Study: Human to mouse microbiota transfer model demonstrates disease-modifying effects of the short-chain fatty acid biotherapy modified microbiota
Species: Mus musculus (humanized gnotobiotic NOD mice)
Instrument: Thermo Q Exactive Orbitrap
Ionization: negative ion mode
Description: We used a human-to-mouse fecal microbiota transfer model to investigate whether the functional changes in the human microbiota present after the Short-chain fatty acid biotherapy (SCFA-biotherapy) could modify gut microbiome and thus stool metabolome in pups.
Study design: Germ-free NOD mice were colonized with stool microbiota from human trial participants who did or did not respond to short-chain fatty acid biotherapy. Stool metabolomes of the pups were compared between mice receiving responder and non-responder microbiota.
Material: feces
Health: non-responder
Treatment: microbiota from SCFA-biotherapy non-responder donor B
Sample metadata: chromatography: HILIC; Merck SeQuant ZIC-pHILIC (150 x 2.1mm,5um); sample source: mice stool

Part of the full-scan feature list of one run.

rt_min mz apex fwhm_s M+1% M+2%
9.65 142.0872 1.2e6 15 - -
9.65 273.0866 4.2e5 8 - -
9.65 251.1135 3.6e5 26 - -
9.65 110.9578 2.8e5 12 - -
9.65 318.1198 2.6e5 9 - -
9.65 345.1309 2.4e5 15 - -
9.65 339.1558 2.4e5 17 - -
9.66 191.0017 1.7e6 15 - -
9.66 230.0753 3.7e5 27 - -
9.66 234.0880 3.7e5 36 - -
9.66 256.1186 3.7e5 33 - -
9.66 380.0981 2.9e5 34 - -
9.66 479.2863 2.8e5 15 - -
9.66 315.1204 2.5e5 15 - -
9.68 198.0879 9.1e5 35 - -
9.68 236.0675 4.1e5 21 - -
9.68 197.1181 3.2e5 15 - -
9.68 191.0196 2.9e5 15 - -
9.68 219.1752 2.5e5 12 - -
9.69 231.1235 1.3e6 16 - -
9.69 206.0126 6.1e5 21 - -
9.69 262.0387 3.9e5 46 - -
9.69 237.0411 3.4e5 58 - -
9.69 386.1449 3.0e5 23 - -
9.71 245.0931 1.7e6 18 - -
9.71 190.0719 9.3e5 47 - -
9.71 176.0562 9.2e5 34 - -
9.71 362.1447 6.0e5 24 - -
9.71 176.9861 5.6e5 13 - -
9.71 193.0719 5.2e5 27 - -
9.71 262.1293 5.1e5 25 - -
9.71 348.1288 3.9e5 104 - -
9.71 335.1236 3.3e5 38 - -
9.71 437.1559 2.8e5 8 - -
9.72 154.0509 2.6e6 20 8 -
9.72 383.1562 4.5e5 57 - -
9.72 449.1293 4.1e5 63 - -
9.72 360.1283 3.9e5 50 - -
9.72 356.0980 3.6e5 55 - -
9.72 369.1411 3.6e5 15 - -
9.72 204.0305 3.5e5 15 - -
9.72 220.0362 3.0e5 14 - -
9.72 466.0551 2.6e5 6 - -
9.74 317.1028 8.4e5 19 - -
9.74 147.0572 7.3e5 29 - -
9.74 342.1670 6.9e5 51 - -
9.74 216.0598 6.4e5 30 - -
9.74 194.0454 3.4e5 32 - -
9.74 237.0607 2.6e5 24 - -
9.76 291.1093 6.0e5 47 - -
9.76 271.0455 4.7e5 15 - -
9.76 186.0406 4.0e5 50 - -
9.76 268.0465 3.6e5 10 - -
9.76 274.1292 3.3e5 20 - -
9.76 205.0351 3.3e5 24 - -
9.76 380.1341 3.1e5 15 - -
9.76 394.1133 2.6e5 7 - -
9.76 217.0822 2.4e5 12 - -
9.77 258.0513 1.7e6 15 14 -
9.77 388.1173 2.9e5 8 - -
9.77 169.0980 2.4e5 20 - -
9.77 179.0018 2.4e5 14 - -
9.79 143.0347 1.5e6 40 - -
9.79 253.0828 1.0e6 22 - -
9.79 170.0456 7.0e5 34 - -
9.79 295.1212 4.5e5 9 - -
9.79 287.1496 3.3e5 82 - -
9.79 342.0780 3.0e5 22 - -
9.79 112.0402 2.5e5 15 - -
9.80 334.1140 9.0e5 31 - -
9.80 375.1193 5.1e5 21 - -
9.80 421.2446 4.4e5 28 - -
9.80 477.1285 2.8e5 15 - -
9.80 253.0359 2.7e5 7 - -
9.80 259.1301 2.6e5 7 - -
9.80 172.0977 2.4e5 12 - -
9.82 193.0174 1.0e6 34 - -
9.82 431.0951 5.5e5 12 - -
9.82 220.0639 4.8e5 26 - -
9.82 324.0226 3.4e5 17 - -
9.82 337.1121 3.2e5 11 - -
9.82 121.0581 2.9e5 9 - -
9.82 255.0865 2.7e5 29 - -
9.82 174.0557 2.6e5 9 - -
9.83 200.0562 2.8e6 37 9 -
9.83 220.0823 1.3e6 39 - -
9.83 181.0175 6.7e5 17 - -
9.83 282.0289 5.7e5 18 - -
9.83 333.1665 3.4e5 13 - -
9.83 153.0556 2.7e5 14 - -
9.85 412.1233 8.3e5 31 - -
9.85 265.0815 6.1e5 14 - -
9.85 290.1241 5.8e5 70 - -
9.85 397.1261 5.2e5 34 - -
9.85 301.0353 4.6e5 29 - -
9.85 149.0453 4.4e5 22 - -
9.85 349.1125 2.8e5 16 - -
9.86 303.1564 2.2e6 17 14 -
9.86 451.0656 1.1e6 18 - -
9.86 216.0336 4.3e5 17 - -
